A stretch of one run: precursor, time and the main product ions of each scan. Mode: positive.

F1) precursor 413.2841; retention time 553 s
m=123.1180 h=26
m=135.1198 h=27
m=171.0013 h=40
m=187.1470 h=16
m=189.0141 h=100
m=301.1411 h=58
m=302.1449 h=24
m=346.1708 h=16
m=371.2430 h=16
m=411.3442 h=64

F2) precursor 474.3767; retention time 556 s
m=153.0562 h=18
m=171.0619 h=18
m=250.1034 h=23
m=305.1285 h=46
m=360.2126 h=14
m=361.1917 h=82
m=362.2260 h=100
m=363.2257 h=22
m=365.1940 h=22
m=417.2566 h=13

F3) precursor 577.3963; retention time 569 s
m=163.1479 h=67
m=194.0961 h=53
m=306.1731 h=48
m=409.1964 h=61
m=417.2763 h=54
m=465.2409 h=100
m=488.4619 h=50
m=521.3188 h=67
m=527.4908 h=53
m=574.4625 h=83

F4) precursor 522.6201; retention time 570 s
m=139.0759 h=100
m=177.1669 h=93
m=191.0953 h=93
m=268.2932 h=85
m=293.1415 h=83
m=407.1997 h=83
m=432.1676 h=95
m=461.3058 h=83
m=504.4254 h=93
m=520.3146 h=81

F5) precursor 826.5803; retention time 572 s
m=137.1019 h=11
m=151.0354 h=9
m=155.1108 h=9
m=184.0707 h=100
m=226.9500 h=13
m=425.3557 h=14
m=438.5031 h=11
m=442.2978 h=9
m=487.4387 h=12
m=693.4500 h=9

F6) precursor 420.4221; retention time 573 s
m=123.0756 h=55
m=149.0203 h=100
m=150.0290 h=42
m=151.1215 h=23
m=216.1840 h=22
m=217.1508 h=29
m=221.1225 h=22
m=361.2632 h=27
m=403.2026 h=23
m=418.2235 h=27

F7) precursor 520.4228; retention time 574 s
m=190.1208 h=11
m=191.1051 h=19
m=232.1297 h=12
m=250.1412 h=100
m=251.1438 h=18
m=278.1360 h=26
m=296.1474 h=24
m=408.2718 h=16
m=517.3799 h=11
m=517.4631 h=16

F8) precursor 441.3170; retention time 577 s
m=109.0997 h=12
m=121.0985 h=11
m=147.8847 h=12
m=223.2110 h=11
m=316.1624 h=11
m=324.3249 h=13
m=350.3338 h=15
m=406.3968 h=15
m=438.5021 h=100
m=439.5050 h=65

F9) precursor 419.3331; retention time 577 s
m=149.0219 h=100
m=167.0322 h=26
m=171.0588 h=27
m=289.1824 h=19
m=293.1323 h=30
m=305.2525 h=18
m=313.2796 h=17
m=402.3105 h=28
m=417.2113 h=18
m=417.3785 h=18

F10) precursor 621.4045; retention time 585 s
m=225.0744 h=100
m=233.2321 h=59
m=261.1068 h=65
m=261.1259 h=57
m=325.1779 h=63
m=503.3185 h=64
m=524.8959 h=72
m=618.4221 h=71
m=619.3348 h=63
m=619.4102 h=86

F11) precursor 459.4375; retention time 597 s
m=120.9652 h=100
m=121.0593 h=32
m=162.9319 h=31
m=189.0547 h=29
m=233.0942 h=35
m=275.1451 h=31
m=361.2662 h=31
m=400.1077 h=31
m=457.2734 h=43
m=457.3956 h=57

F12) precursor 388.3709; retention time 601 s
m=106.0771 h=98
m=122.0902 h=90
m=154.1011 h=94
m=166.9855 h=98
m=190.0580 h=96
m=212.2391 h=90
m=231.1391 h=100
m=276.1122 h=96
m=331.2461 h=94
m=345.2296 h=94

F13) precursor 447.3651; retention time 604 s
m=149.0212 h=100
m=158.9620 h=29
m=183.1432 h=15
m=213.1653 h=14
m=261.1018 h=15
m=359.2913 h=21
m=445.2517 h=23
m=445.3288 h=17
m=445.3357 h=46
m=445.3543 h=42

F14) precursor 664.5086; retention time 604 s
m=246.1452 h=32
m=407.2416 h=30
m=407.2968 h=43
m=493.3189 h=39
m=508.3699 h=33
m=552.3428 h=83
m=553.3550 h=39
m=569.4568 h=31
m=661.4738 h=100
m=662.4698 h=98

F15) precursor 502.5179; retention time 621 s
m=133.0637 h=41
m=135.1150 h=45
m=251.1217 h=39
m=278.1962 h=42
m=354.3638 h=41
m=443.3430 h=48
m=463.2637 h=41
m=470.2884 h=39
m=486.4664 h=43
m=500.5270 h=100

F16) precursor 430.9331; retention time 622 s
m=158.9652 h=100
m=160.0269 h=19
m=226.9510 h=39
m=273.1105 h=17
m=344.3344 h=19
m=373.2538 h=23
m=400.2937 h=19
m=429.2624 h=23
m=429.2895 h=18
m=429.3206 h=20

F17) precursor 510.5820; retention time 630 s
m=172.1198 h=37
m=254.2805 h=56
m=258.2764 h=56
m=277.1917 h=42
m=282.3109 h=100
m=492.5529 h=90
m=507.2666 h=42
m=507.3271 h=35
m=508.3328 h=65
m=508.5466 h=89

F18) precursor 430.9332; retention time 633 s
m=158.9630 h=100
m=163.0772 h=42
m=181.0814 h=39
m=226.9477 h=65
m=345.2458 h=44
m=367.2387 h=42
m=429.2444 h=39
m=429.2834 h=44
m=429.3334 h=40
m=429.3859 h=48

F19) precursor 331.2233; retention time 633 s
m=174.8551 h=75
m=187.0354 h=79
m=191.1821 h=74
m=205.1245 h=79
m=240.2678 h=83
m=275.1525 h=74
m=295.1100 h=81
m=314.1553 h=79
m=316.1801 h=85
m=329.1855 h=100

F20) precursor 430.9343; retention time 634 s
m=111.0442 h=22
m=116.0750 h=23
m=158.9624 h=100
m=221.0701 h=23
m=226.9484 h=44
m=333.2109 h=21
m=346.2820 h=22
m=373.2514 h=19
m=428.4178 h=23
m=429.2615 h=43

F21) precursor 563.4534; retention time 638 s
m=226.9516 h=84
m=275.1622 h=30
m=449.2969 h=22
m=451.3049 h=100
m=453.3084 h=20
m=463.3752 h=25
m=493.3747 h=25
m=560.5277 h=21
m=561.3586 h=33
m=561.4154 h=29

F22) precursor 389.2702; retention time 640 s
m=191.0722 h=72
m=205.0933 h=87
m=241.8564 h=84
m=251.1182 h=75
m=317.2465 h=75
m=320.1531 h=71
m=330.1591 h=72
m=355.1799 h=72
m=387.1937 h=100
m=387.2360 h=72

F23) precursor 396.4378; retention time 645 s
m=94.0686 h=28
m=158.1537 h=75
m=172.1689 h=100
m=185.1128 h=22
m=192.1931 h=28
m=193.1518 h=27
m=307.2189 h=25
m=328.1865 h=23
m=329.1428 h=25
m=393.2185 h=24

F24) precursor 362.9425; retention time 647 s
m=158.9611 h=76
m=192.1439 h=17
m=226.9502 h=46
m=237.0792 h=17
m=249.1067 h=26
m=261.1389 h=19
m=305.2413 h=31
m=360.2771 h=18
m=361.2299 h=52
m=361.2721 h=100

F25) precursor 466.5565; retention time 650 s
m=169.1561 h=31
m=181.1557 h=28
m=205.0837 h=56
m=224.1398 h=43
m=264.1679 h=28
m=266.0982 h=32
m=331.1637 h=28
m=387.2804 h=35
m=405.2354 h=28
m=464.3083 h=100

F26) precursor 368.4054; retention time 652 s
m=97.0648 h=83
m=102.0923 h=100
m=107.0831 h=78
m=109.0956 h=88
m=130.1181 h=77
m=140.1464 h=80
m=143.1096 h=85
m=158.1503 h=80
m=161.1338 h=95
m=280.2859 h=72

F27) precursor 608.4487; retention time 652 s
m=93.0692 h=71
m=125.0954 h=92
m=167.1404 h=80
m=245.1849 h=78
m=253.1016 h=71
m=277.2490 h=76
m=280.2960 h=71
m=605.3753 h=75
m=606.3721 h=100
m=606.6768 h=80

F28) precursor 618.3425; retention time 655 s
m=315.0548 h=51
m=316.0525 h=13
m=317.0542 h=14
m=333.0630 h=45
m=335.0625 h=27
m=521.2209 h=100
m=522.2267 h=49
m=523.2184 h=50
m=524.2211 h=21
m=616.5269 h=13

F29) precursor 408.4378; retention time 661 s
m=156.1375 h=100
m=157.1380 h=40
m=158.9672 h=78
m=279.1564 h=46
m=308.3284 h=46
m=319.2259 h=57
m=320.3329 h=41
m=334.3380 h=64
m=345.2958 h=43
m=377.3485 h=45

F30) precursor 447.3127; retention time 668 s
m=165.0810 h=38
m=259.1408 h=37
m=320.1335 h=35
m=378.2307 h=34
m=387.2057 h=36
m=392.2155 h=34
m=401.2264 h=34
m=445.2655 h=56
m=445.3238 h=79
m=445.3608 h=100

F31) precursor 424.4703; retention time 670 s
m=127.1497 h=16
m=172.1705 h=100
m=173.1670 h=34
m=179.0676 h=20
m=185.0881 h=16
m=208.1077 h=17
m=255.1259 h=17
m=283.1222 h=17
m=324.3857 h=23
m=349.1943 h=20

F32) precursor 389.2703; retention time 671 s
m=175.0727 h=52
m=193.1207 h=54
m=199.1330 h=58
m=210.1568 h=53
m=215.1023 h=56
m=327.2378 h=53
m=349.1864 h=52
m=371.2259 h=58
m=387.2367 h=100
m=387.2414 h=72

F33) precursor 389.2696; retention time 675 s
m=106.9480 h=61
m=111.0750 h=67
m=177.0505 h=62
m=179.0690 h=62
m=188.9801 h=62
m=223.1213 h=64
m=271.1736 h=72
m=296.3471 h=74
m=331.1863 h=100
m=333.2125 h=64

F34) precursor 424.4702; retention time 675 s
m=109.1023 h=38
m=145.0996 h=36
m=167.0653 h=51
m=172.1677 h=100
m=198.1789 h=38
m=199.1889 h=37
m=200.1978 h=39
m=228.2298 h=58
m=253.1105 h=50
m=422.4311 h=51

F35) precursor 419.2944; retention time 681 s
m=179.0700 h=53
m=293.1434 h=66
m=321.2466 h=67
m=350.1629 h=60
m=359.2682 h=76
m=417.2120 h=69
m=417.2529 h=60
m=417.2966 h=100
m=417.3337 h=66
m=417.3753 h=53

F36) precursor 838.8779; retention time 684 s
m=175.1197 h=27
m=177.0477 h=22
m=226.9463 h=31
m=351.1671 h=28
m=362.9283 h=100
m=430.9120 h=96
m=475.3985 h=23
m=498.9005 h=20
m=566.8859 h=26
m=703.5068 h=35

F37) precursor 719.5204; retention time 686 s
m=226.9482 h=100
m=243.9349 h=36
m=273.1905 h=29
m=311.9253 h=38
m=393.2676 h=44
m=394.2761 h=33
m=715.5011 h=40
m=716.5233 h=32
m=717.5276 h=92
m=717.6760 h=40

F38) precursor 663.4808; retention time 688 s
m=130.1646 h=47
m=226.9487 h=72
m=405.2038 h=49
m=495.2694 h=79
m=502.4514 h=40
m=551.3328 h=81
m=552.3353 h=100
m=607.3859 h=91
m=661.4521 h=47
m=661.4829 h=66

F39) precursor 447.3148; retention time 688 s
m=111.1027 h=40
m=139.1070 h=39
m=177.0988 h=36
m=191.0632 h=40
m=195.1038 h=63
m=251.1361 h=37
m=377.2690 h=47
m=383.3153 h=36
m=385.2753 h=38
m=445.3535 h=100

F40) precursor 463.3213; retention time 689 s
m=95.0847 h=45
m=125.1088 h=39
m=179.1042 h=39
m=239.0867 h=40
m=347.2148 h=41
m=416.3696 h=42
m=443.3438 h=56
m=461.2595 h=55
m=461.3206 h=50
m=461.3607 h=100

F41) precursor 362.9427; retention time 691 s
m=158.9636 h=54
m=206.1622 h=19
m=207.1551 h=16
m=226.9502 h=44
m=243.0749 h=16
m=261.0407 h=16
m=265.0954 h=17
m=361.1648 h=21
m=361.2269 h=100
m=361.2682 h=81

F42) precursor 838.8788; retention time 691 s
m=165.0980 h=14
m=226.9491 h=26
m=294.9394 h=41
m=362.9244 h=59
m=430.9122 h=100
m=498.8961 h=24
m=703.5112 h=56
m=704.5141 h=52
m=705.5157 h=17
m=835.6357 h=17

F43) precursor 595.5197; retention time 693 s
m=209.1035 h=93
m=253.1840 h=78
m=283.3147 h=74
m=303.2246 h=69
m=333.1244 h=68
m=391.2371 h=68
m=492.5618 h=100
m=535.3712 h=72
m=539.4270 h=66
m=558.5695 h=66

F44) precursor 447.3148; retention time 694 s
m=158.9657 h=60
m=174.9528 h=45
m=179.1611 h=38
m=310.0349 h=41
m=339.3398 h=37
m=363.2226 h=46
m=365.2168 h=38
m=445.2903 h=85
m=445.3319 h=100
m=445.3583 h=78

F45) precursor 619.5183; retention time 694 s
m=125.0939 h=18
m=137.0635 h=20
m=332.1588 h=18
m=337.1909 h=18
m=375.2468 h=18
m=487.3727 h=18
m=616.5127 h=30
m=617.3628 h=24
m=617.4778 h=100
m=617.5594 h=21

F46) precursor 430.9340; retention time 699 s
m=141.1025 h=25
m=158.9632 h=100
m=226.9534 h=31
m=243.0766 h=19
m=265.1448 h=22
m=295.1809 h=19
m=329.1641 h=20
m=373.3197 h=21
m=402.3083 h=21
m=429.3151 h=28

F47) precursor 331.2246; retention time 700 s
m=65.0571 h=100
m=80.9173 h=87
m=123.0774 h=96
m=179.1234 h=84
m=214.1294 h=73
m=241.1354 h=73
m=261.0550 h=89
m=312.2073 h=91
m=316.2648 h=69
m=329.2010 h=80

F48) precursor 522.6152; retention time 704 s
m=233.8312 h=13
m=254.2829 h=27
m=282.3133 h=19
m=284.2929 h=14
m=336.2024 h=13
m=359.1460 h=15
m=387.4718 h=12
m=520.3239 h=17
m=520.5790 h=100
m=520.7874 h=13

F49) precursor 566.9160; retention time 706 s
m=158.9622 h=33
m=176.9742 h=7
m=226.9495 h=100
m=282.2722 h=9
m=282.3106 h=11
m=284.2886 h=8
m=563.3760 h=9
m=564.3901 h=11
m=564.5952 h=7
m=565.3615 h=15

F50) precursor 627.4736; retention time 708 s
m=216.9296 h=75
m=226.9515 h=86
m=352.8962 h=52
m=402.3075 h=46
m=420.8821 h=55
m=422.8955 h=95
m=624.6354 h=100
m=624.6722 h=73
m=625.3050 h=52
m=625.5889 h=86

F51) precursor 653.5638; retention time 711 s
m=131.1605 h=47
m=226.9511 h=100
m=243.9434 h=63
m=291.2792 h=59
m=347.1826 h=43
m=362.9374 h=44
m=371.9721 h=43
m=431.7572 h=44
m=622.5081 h=44
m=651.5100 h=62

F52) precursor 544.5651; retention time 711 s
m=211.0822 h=90
m=215.1588 h=93
m=255.1046 h=86
m=315.1439 h=78
m=337.2012 h=100
m=340.9837 h=80
m=419.4308 h=92
m=447.3141 h=80
m=455.3470 h=80
m=457.4493 h=100

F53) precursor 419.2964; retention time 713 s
m=239.1241 h=47
m=361.2552 h=47
m=371.2502 h=49
m=401.1957 h=69
m=403.2994 h=61
m=417.2275 h=68
m=417.2600 h=86
m=417.2785 h=79
m=417.2948 h=100
m=417.3342 h=57

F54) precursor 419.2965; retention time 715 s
m=110.0396 h=42
m=123.0825 h=42
m=211.1108 h=41
m=315.2706 h=41
m=357.1758 h=49
m=417.1791 h=100
m=417.2524 h=76
m=417.2935 h=58
m=417.3253 h=51
m=417.3661 h=52

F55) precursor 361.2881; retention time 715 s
m=81.8942 h=75
m=133.1005 h=57
m=153.1078 h=64
m=158.9644 h=100
m=165.8592 h=64
m=178.9821 h=57
m=191.1322 h=54
m=221.2060 h=69
m=249.1721 h=57
m=359.2363 h=93

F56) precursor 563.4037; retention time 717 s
m=158.9639 h=37
m=219.1262 h=10
m=226.9491 h=100
m=254.2892 h=11
m=282.3196 h=11
m=428.3463 h=11
m=493.3200 h=11
m=561.3310 h=13
m=561.3683 h=28
m=561.4433 h=12

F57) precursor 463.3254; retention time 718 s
m=135.0754 h=40
m=158.9598 h=43
m=180.0778 h=40
m=180.1659 h=40
m=260.1834 h=40
m=307.1556 h=38
m=343.1987 h=38
m=460.3484 h=58
m=461.2761 h=100
m=461.3612 h=85

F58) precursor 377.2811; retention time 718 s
m=107.9673 h=100
m=135.0546 h=61
m=265.1705 h=95
m=280.1161 h=69
m=290.2668 h=78
m=317.0926 h=59
m=318.1071 h=69
m=359.2485 h=73
m=375.1213 h=65
m=375.2474 h=96

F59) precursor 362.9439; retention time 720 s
m=137.0629 h=17
m=158.9623 h=72
m=226.9533 h=19
m=289.1434 h=23
m=301.1429 h=23
m=305.2090 h=22
m=347.1728 h=18
m=361.1847 h=40
m=361.2320 h=63
m=361.2707 h=100

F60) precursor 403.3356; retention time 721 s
m=121.0702 h=63
m=151.0997 h=66
m=231.1007 h=61
m=261.1799 h=62
m=342.2520 h=62
m=347.2106 h=64
m=361.2322 h=66
m=401.2626 h=76
m=401.2749 h=100
m=401.2904 h=82

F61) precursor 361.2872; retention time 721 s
m=90.9748 h=33
m=149.0563 h=30
m=150.9260 h=29
m=158.9653 h=100
m=207.1300 h=30
m=227.0279 h=32
m=233.1111 h=38
m=236.1079 h=34
m=345.2005 h=33
m=359.2587 h=31

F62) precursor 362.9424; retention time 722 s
m=90.9786 h=12
m=158.9636 h=100
m=179.0698 h=11
m=193.0846 h=18
m=217.0837 h=12
m=226.9495 h=38
m=293.1328 h=12
m=361.1893 h=19
m=361.2311 h=47
m=361.2704 h=63

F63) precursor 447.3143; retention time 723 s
m=158.9622 h=34
m=231.1274 h=25
m=295.1872 h=24
m=350.8138 h=25
m=357.2439 h=22
m=389.3039 h=22
m=444.3481 h=21
m=445.2544 h=50
m=445.3278 h=100
m=445.3622 h=55

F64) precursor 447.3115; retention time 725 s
m=158.9610 h=46
m=221.1132 h=48
m=263.1597 h=59
m=291.1654 h=46
m=293.1331 h=63
m=429.2562 h=54
m=445.2405 h=86
m=445.2710 h=79
m=445.3165 h=100
m=445.3651 h=68

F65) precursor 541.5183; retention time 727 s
m=134.9989 h=24
m=140.1557 h=17
m=179.1360 h=18
m=254.2827 h=26
m=538.5854 h=26
m=539.2716 h=23
m=539.3287 h=24
m=539.4763 h=100
m=539.6057 h=18
m=539.7702 h=19

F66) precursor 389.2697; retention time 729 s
m=116.0554 h=39
m=158.9548 h=39
m=171.8043 h=50
m=177.1332 h=55
m=178.9842 h=39
m=184.0714 h=53
m=289.1624 h=41
m=295.1944 h=39
m=333.1613 h=52
m=387.2309 h=100

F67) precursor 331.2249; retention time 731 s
m=119.0858 h=76
m=153.0161 h=98
m=159.0776 h=100
m=176.1066 h=88
m=193.0903 h=78
m=240.2622 h=74
m=243.0823 h=80
m=273.1408 h=63
m=283.1620 h=65
m=314.2102 h=76

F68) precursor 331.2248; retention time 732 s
m=73.9702 h=100
m=119.0873 h=87
m=123.0512 h=94
m=191.0655 h=83
m=195.0895 h=87
m=240.2480 h=85
m=263.1229 h=83
m=273.1572 h=75
m=315.1808 h=81
m=319.2294 h=92

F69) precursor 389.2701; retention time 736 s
m=123.0402 h=100
m=124.0823 h=53
m=157.0807 h=58
m=216.1049 h=60
m=255.1225 h=62
m=261.1449 h=84
m=285.1350 h=53
m=289.1790 h=54
m=331.2577 h=72
m=387.2334 h=57

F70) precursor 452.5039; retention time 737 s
m=99.0831 h=59
m=178.9867 h=60
m=226.2490 h=52
m=228.2299 h=72
m=242.2760 h=66
m=254.2937 h=83
m=255.2908 h=65
m=256.2606 h=100
m=270.9772 h=54
m=450.2894 h=58

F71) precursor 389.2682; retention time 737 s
m=107.0490 h=39
m=178.9857 h=48
m=204.0842 h=43
m=213.2322 h=37
m=289.2194 h=37
m=321.1358 h=39
m=329.1706 h=34
m=340.7871 h=36
m=347.2475 h=34
m=387.2323 h=100

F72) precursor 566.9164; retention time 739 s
m=158.9645 h=25
m=226.9501 h=100
m=282.3176 h=8
m=408.2867 h=7
m=453.4788 h=7
m=496.3443 h=7
m=563.3796 h=13
m=564.3838 h=24
m=564.6072 h=13
m=565.3446 h=11

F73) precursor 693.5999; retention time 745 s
m=216.9248 h=68
m=226.9554 h=100
m=277.1423 h=49
m=331.1298 h=55
m=352.9117 h=78
m=447.9391 h=45
m=477.3820 h=45
m=628.5224 h=47
m=690.5984 h=61
m=691.4904 h=47

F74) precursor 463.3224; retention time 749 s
m=179.0794 h=58
m=191.1018 h=40
m=275.1551 h=40
m=329.2653 h=47
m=371.2077 h=43
m=375.2625 h=44
m=419.4829 h=46
m=461.2784 h=58
m=461.3588 h=100
m=461.3970 h=50

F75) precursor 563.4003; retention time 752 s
m=158.9637 h=23
m=226.9490 h=100
m=282.3187 h=14
m=337.1921 h=13
m=560.4357 h=14
m=560.4756 h=17
m=561.3845 h=20
m=561.4033 h=14
m=561.4221 h=14
m=561.4354 h=15

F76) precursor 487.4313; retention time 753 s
m=209.0793 h=40
m=232.1090 h=38
m=296.2950 h=39
m=401.2706 h=38
m=413.2400 h=38
m=419.2676 h=38
m=429.3328 h=46
m=485.2724 h=46
m=485.3558 h=70
m=485.3882 h=100

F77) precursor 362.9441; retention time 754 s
m=158.9628 h=71
m=226.9510 h=21
m=233.1099 h=19
m=249.0777 h=11
m=261.1169 h=11
m=277.1761 h=20
m=293.1976 h=10
m=301.1336 h=11
m=361.2296 h=21
m=361.2698 h=100

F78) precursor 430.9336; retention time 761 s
m=90.9793 h=15
m=122.0904 h=14
m=158.9624 h=100
m=161.0139 h=13
m=226.9508 h=37
m=293.1797 h=14
m=295.1186 h=13
m=334.2819 h=15
m=375.2545 h=13
m=429.2933 h=27

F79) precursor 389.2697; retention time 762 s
m=107.0861 h=62
m=109.1017 h=70
m=133.0288 h=80
m=146.9710 h=62
m=165.0495 h=65
m=205.8367 h=80
m=221.8569 h=62
m=251.1207 h=66
m=253.1773 h=77
m=387.2355 h=100

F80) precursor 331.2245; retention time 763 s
m=155.0840 h=98
m=164.1101 h=96
m=180.8745 h=84
m=191.1455 h=89
m=209.1023 h=82
m=271.2004 h=100
m=275.1579 h=73
m=283.0384 h=73
m=302.1459 h=80
m=324.3210 h=71

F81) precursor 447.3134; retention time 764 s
m=103.0774 h=28
m=111.0063 h=28
m=179.1444 h=31
m=188.9815 h=51
m=207.1072 h=28
m=383.2806 h=31
m=445.2374 h=56
m=445.2852 h=45
m=445.3293 h=100
m=445.3637 h=75

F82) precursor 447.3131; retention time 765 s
m=123.0447 h=30
m=158.9651 h=34
m=190.0931 h=32
m=260.0261 h=29
m=333.8168 h=32
m=389.3004 h=42
m=445.2651 h=41
m=445.3128 h=43
m=445.3268 h=63
m=445.3612 h=100

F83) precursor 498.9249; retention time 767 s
m=158.9641 h=17
m=193.0418 h=6
m=226.9509 h=100
m=362.9258 h=6
m=407.2195 h=6
m=433.3227 h=8
m=495.5760 h=8
m=496.3264 h=8
m=496.5522 h=23
m=496.8208 h=9

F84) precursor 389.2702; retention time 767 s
m=113.0608 h=83
m=122.0715 h=80
m=123.9611 h=76
m=182.0580 h=85
m=195.1020 h=88
m=217.0025 h=95
m=256.1648 h=78
m=329.2162 h=90
m=387.1784 h=80
m=387.2414 h=100

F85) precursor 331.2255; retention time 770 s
m=130.1564 h=92
m=137.0694 h=83
m=177.0055 h=83
m=221.7825 h=87
m=237.1511 h=77
m=272.1544 h=73
m=273.1404 h=85
m=273.1700 h=100
m=275.1507 h=77
m=315.1666 h=77

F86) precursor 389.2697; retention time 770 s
m=107.0448 h=36
m=107.0963 h=43
m=158.9995 h=34
m=178.9838 h=51
m=188.9828 h=39
m=219.8541 h=33
m=291.2264 h=34
m=333.2040 h=51
m=372.3499 h=35
m=387.2347 h=100

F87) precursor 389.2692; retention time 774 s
m=161.0951 h=53
m=168.1043 h=71
m=177.1253 h=54
m=215.1758 h=65
m=222.1184 h=55
m=233.1414 h=65
m=235.1317 h=56
m=324.1458 h=52
m=329.1243 h=67
m=387.2437 h=100

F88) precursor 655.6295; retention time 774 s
m=165.1139 h=26
m=181.0702 h=34
m=220.9097 h=28
m=226.9519 h=43
m=295.1535 h=26
m=319.2195 h=49
m=333.2028 h=26
m=362.9288 h=33
m=653.4719 h=37
m=653.5853 h=100

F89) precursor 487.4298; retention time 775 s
m=122.0907 h=53
m=125.1089 h=52
m=158.9640 h=74
m=213.0497 h=66
m=305.0977 h=58
m=417.2979 h=56
m=419.2463 h=57
m=427.2845 h=67
m=427.3552 h=80
m=485.3642 h=100

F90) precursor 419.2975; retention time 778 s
m=151.0750 h=54
m=165.0472 h=60
m=277.1790 h=52
m=293.1255 h=59
m=332.9699 h=54
m=363.2357 h=53
m=417.2491 h=71
m=417.2792 h=90
m=417.2911 h=100
m=417.3420 h=68

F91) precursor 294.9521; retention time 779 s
m=90.9766 h=20
m=123.0442 h=51
m=158.9628 h=100
m=160.1323 h=36
m=226.9537 h=27
m=240.0417 h=22
m=275.2735 h=21
m=293.1289 h=21
m=293.1536 h=25
m=293.1965 h=22

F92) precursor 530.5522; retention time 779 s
m=137.0910 h=58
m=221.1171 h=70
m=226.9694 h=62
m=277.1431 h=98
m=305.1432 h=58
m=403.2994 h=76
m=471.3047 h=100
m=473.3940 h=67
m=527.3220 h=83
m=527.8157 h=63

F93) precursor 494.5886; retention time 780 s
m=102.0494 h=27
m=123.0431 h=43
m=158.9622 h=66
m=191.1047 h=27
m=226.9521 h=100
m=349.2322 h=31
m=363.1492 h=32
m=460.8246 h=28
m=461.4486 h=27
m=476.2204 h=27

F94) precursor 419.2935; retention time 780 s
m=123.0405 h=32
m=175.1101 h=30
m=193.0847 h=53
m=217.0047 h=30
m=246.1556 h=30
m=267.1236 h=31
m=347.0374 h=34
m=350.1925 h=36
m=417.2591 h=63
m=417.2905 h=100

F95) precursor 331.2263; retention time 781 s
m=91.0527 h=65
m=124.0559 h=82
m=149.1341 h=100
m=197.1220 h=84
m=201.1553 h=87
m=212.2052 h=71
m=222.1185 h=64
m=275.1254 h=78
m=275.2178 h=62
m=283.1360 h=64

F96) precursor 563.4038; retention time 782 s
m=149.0296 h=8
m=158.9643 h=25
m=183.0953 h=8
m=226.9516 h=100
m=284.2895 h=19
m=328.3378 h=7
m=353.2420 h=7
m=501.3414 h=8
m=561.3260 h=17
m=561.8549 h=7

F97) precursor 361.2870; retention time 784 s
m=90.9747 h=25
m=101.0647 h=29
m=135.1499 h=24
m=149.1053 h=26
m=158.9644 h=100
m=180.9877 h=35
m=188.0057 h=23
m=219.1044 h=31
m=305.1560 h=46
m=345.1976 h=34

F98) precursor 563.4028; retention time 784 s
m=147.1118 h=6
m=158.9641 h=26
m=167.1178 h=7
m=195.0989 h=6
m=226.9519 h=100
m=561.3382 h=11
m=561.3654 h=12
m=561.3972 h=11
m=561.4561 h=7
m=561.4864 h=10

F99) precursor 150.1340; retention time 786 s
m=106.0649 h=54
m=119.0666 h=32
m=120.0788 h=83
m=132.0835 h=37
m=133.0759 h=26
m=134.0931 h=38
m=134.1157 h=30
m=135.1053 h=100
m=136.1030 h=34
m=150.1321 h=54

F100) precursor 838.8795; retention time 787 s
m=158.9720 h=17
m=226.9528 h=71
m=279.0856 h=15
m=294.9410 h=22
m=333.1967 h=32
m=362.9273 h=68
m=430.9142 h=100
m=431.9224 h=15
m=498.9072 h=51
m=566.8917 h=19

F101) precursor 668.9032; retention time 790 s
m=158.9666 h=39
m=163.1236 h=19
m=185.1384 h=26
m=226.9548 h=100
m=362.9339 h=54
m=430.9224 h=38
m=566.8995 h=39
m=634.8987 h=30
m=665.4596 h=16
m=666.4578 h=16

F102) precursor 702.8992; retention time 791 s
m=158.9656 h=11
m=226.9558 h=100
m=294.9431 h=14
m=362.9330 h=37
m=364.9426 h=4
m=430.9241 h=15

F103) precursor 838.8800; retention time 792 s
m=158.9679 h=14
m=226.9543 h=100
m=242.9265 h=11
m=294.9463 h=19
m=362.9339 h=64
m=363.9361 h=14
m=430.9227 h=97
m=431.9292 h=15
m=498.9095 h=30
m=566.8996 h=26

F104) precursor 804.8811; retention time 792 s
m=158.9654 h=29
m=226.9496 h=100
m=242.9246 h=27
m=294.9452 h=33
m=364.9704 h=36
m=430.9075 h=66
m=459.3495 h=31
m=522.5735 h=29
m=522.6086 h=32
m=597.8731 h=27

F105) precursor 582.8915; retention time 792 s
m=111.1107 h=17
m=135.1097 h=20
m=140.0636 h=19
m=162.8423 h=17
m=174.9354 h=38
m=226.9501 h=25
m=242.9231 h=100
m=244.9256 h=19
m=282.3149 h=17
m=374.2380 h=20

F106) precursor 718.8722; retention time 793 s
m=122.9230 h=17
m=226.9499 h=32
m=242.9215 h=100
m=309.8571 h=16
m=310.9055 h=22
m=362.9257 h=32
m=378.9015 h=37
m=449.2824 h=15
m=455.1106 h=15
m=532.5612 h=15

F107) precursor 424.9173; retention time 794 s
m=155.0044 h=40
m=204.9352 h=43
m=214.9120 h=48
m=220.9317 h=100
m=221.9427 h=41
m=232.9453 h=45
m=250.9389 h=58
m=255.0618 h=40
m=288.9272 h=70
m=339.0659 h=42

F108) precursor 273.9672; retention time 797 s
m=113.0618 h=25
m=140.9156 h=32
m=158.9262 h=100
m=177.0159 h=30
m=180.0343 h=27
m=180.1251 h=27
m=198.0806 h=27
m=214.9091 h=42
m=236.8995 h=26
m=272.2559 h=26

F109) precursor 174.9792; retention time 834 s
m=88.9508 h=40
m=90.9765 h=34
m=94.8963 h=43
m=116.9777 h=51
m=128.0465 h=33
m=134.9456 h=44
m=135.0797 h=34
m=138.9599 h=32
m=148.9514 h=34
m=156.9613 h=100

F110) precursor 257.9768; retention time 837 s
m=88.9471 h=36
m=115.9651 h=37
m=120.9517 h=29
m=136.9224 h=100
m=143.9489 h=38
m=156.1018 h=32
m=161.9551 h=40
m=172.9382 h=38
m=199.9118 h=33
m=234.9385 h=65

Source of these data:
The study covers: Acropora, Porites
Acquired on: maXis
Material: coral or algae tissue disc
Transect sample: E
Extract: 70% methanol
Method: maXis qTOF positive mode
Setting: Vostok island
Data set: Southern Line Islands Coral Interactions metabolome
